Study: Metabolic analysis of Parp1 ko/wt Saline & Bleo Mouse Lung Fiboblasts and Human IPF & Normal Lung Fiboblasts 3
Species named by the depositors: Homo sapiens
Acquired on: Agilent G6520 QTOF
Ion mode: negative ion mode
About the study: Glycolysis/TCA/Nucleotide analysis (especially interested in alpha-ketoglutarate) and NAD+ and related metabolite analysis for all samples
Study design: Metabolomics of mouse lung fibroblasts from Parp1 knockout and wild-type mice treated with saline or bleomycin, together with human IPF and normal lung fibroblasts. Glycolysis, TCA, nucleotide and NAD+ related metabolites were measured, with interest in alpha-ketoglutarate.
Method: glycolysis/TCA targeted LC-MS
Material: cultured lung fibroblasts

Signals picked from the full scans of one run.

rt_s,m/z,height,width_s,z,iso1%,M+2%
1634,248.048,5.7e2,8,-,-,-
1634,444.242,5.6e2,43,-,-,-
1635,978.982,1.3e3,8,-,-,-
1635,176.046,1.1e3,6,-,-,-
1635,514.671,9.9e2,17,-,-,-
1635,330.913,7.3e2,11,-,-,-
1636,253.216,1.4e3,17,-,-,-
1636,263.054,9.8e2,10,-,-,-
1636,279.234,7.0e2,19,-,-,-
1636,995.004,6.6e2,9,-,-,-
1637,292.891,6.6e2,35,-,-,-
1637,297.243,6.4e2,15,-,-,-
1637,233.925,5.9e2,8,-,-,-
1638,171.101,9.7e2,22,-,-,-
1639,489.281,8.3e2,16,-,-,-
1639,635.352,7.9e2,28,-,-,-
1639,1080.010,7.8e2,28,-,-,-
1639,503.275,7.1e2,54,-,-,-
1639,437.267,7.0e2,5,-,-,-
1639,525.668,6.0e2,9,-,-,-
1640,755.989,7.0e2,12,-,-,-
1641,227.201,1.3e3,62,-,-,-
1641,513.295,6.8e2,32,-,-,-
1641,282.251,5.5e2,7,-,-,-
1642,351.221,1.2e3,23,-,-,-
1642,267.231,8.1e2,12,-,-,-
1643,325.184,1.1e3,69,-,-,-
1643,116.968,1.0e3,37,-,-,-
1643,284.267,9.4e2,25,-,-,-
1643,265.146,7.6e2,10,-,-,-
1643,312.909,6.6e2,11,-,-,-
1643,856.975,6.5e2,7,-,-,-
1644,305.023,6.3e2,8,-,-,-
1644,152.934,6.1e2,35,-,-,-
1646,984.000,1.3e3,10,-,-,-
1646,1010.019,7.9e2,30,-,-,-
1646,249.160,7.5e2,18,-,-,-
1646,463.283,7.0e2,20,-,-,-
1646,132.935,6.6e2,24,-,-,-
1646,437.263,6.5e2,11,-,-,-
1648,156.945,9.4e2,22,-,-,-
1649,958.245,6.1e2,10,-,-,-
1649,209.069,5.7e2,19,-,-,-
1650,635.364,6.0e2,15,-,-,-
1650,380.984,5.6e2,17,-,-,-
1651,284.265,9.3e2,10,-,-,-
1651,1177.242,7.6e2,9,-,-,-
1651,325.014,6.1e2,16,-,-,-
1652,248.044,1.0e3,22,-,-,-
1652,121.030,8.4e2,35,-,-,-
1652,897.019,6.6e2,14,-,-,-
1653,257.242,5.8e2,11,-,-,-
1653,345.089,5.6e2,6,-,-,-
1654,193.053,1.3e3,66,-,-,-
1654,857.975,1.3e3,66,-,-,-
1654,305.018,8.2e2,23,-,-,-
1654,1008.000,7.4e2,35,-,-,-
1654,199.169,6.0e2,9,-,-,-
1655,325.019,6.8e2,5,-,-,-
1656,364.887,7.1e2,32,-,-,-
1656,176.986,6.6e2,10,-,-,-
1656,416.267,6.0e2,14,-,-,-
1656,174.056,6.0e2,13,-,-,-
1656,242.215,5.8e2,8,-,-,-
1657,234.922,9.8e2,18,-,-,-
1658,223.021,6.3e2,23,-,-,-
1659,284.269,1.1e3,16,-,-,-
1659,265.149,1.0e3,12,-,-,-
1659,130.087,7.7e2,64,-,-,-
1659,263.051,7.2e2,25,-,-,-
1659,195.031,5.5e2,23,-,-,-
1660,882.034,6.3e2,4,-,-,-
1660,257.817,6.3e2,32,-,-,-
1660,219.845,5.7e2,16,-,-,-
1661,339.031,8.8e2,38,-,-,-
1661,470.255,7.1e2,19,-,-,-
1661,489.273,6.0e2,12,-,-,-
1662,116.970,8.4e2,14,-,-,-
1662,330.917,8.2e2,13,-,-,-
1662,330.974,6.3e2,23,-,-,-
1663,269.248,7.4e2,13,-,-,-
1663,332.915,6.3e2,14,-,-,-
1665,983.998,1.1e3,14,-,-,-
1666,755.982,8.4e2,7,-,-,-
1666,433.294,6.9e2,8,-,-,-
1666,271.159,6.8e2,8,-,-,-
1668,193.055,1.2e3,10,-,-,-
1669,423.093,7.2e2,35,-,-,-
1669,194.902,6.5e2,8,-,-,-
1671,255.821,7.7e2,89,-,-,-
1673,312.906,8.9e2,39,-,-,-
1673,194.907,6.4e2,7,-,-,-
1673,1080.005,6.1e2,67,-,-,-
1674,208.071,1.3e3,34,-,-,-
1674,1031.014,1.2e3,117,-,-,-
1674,693.969,7.4e2,30,-,-,-
1674,176.985,7.1e2,34,-,-,-
1675,305.022,8.6e2,7,-,-,-
1675,269.247,7.1e2,13,-,-,-
1676,325.016,1.0e3,30,-,-,-
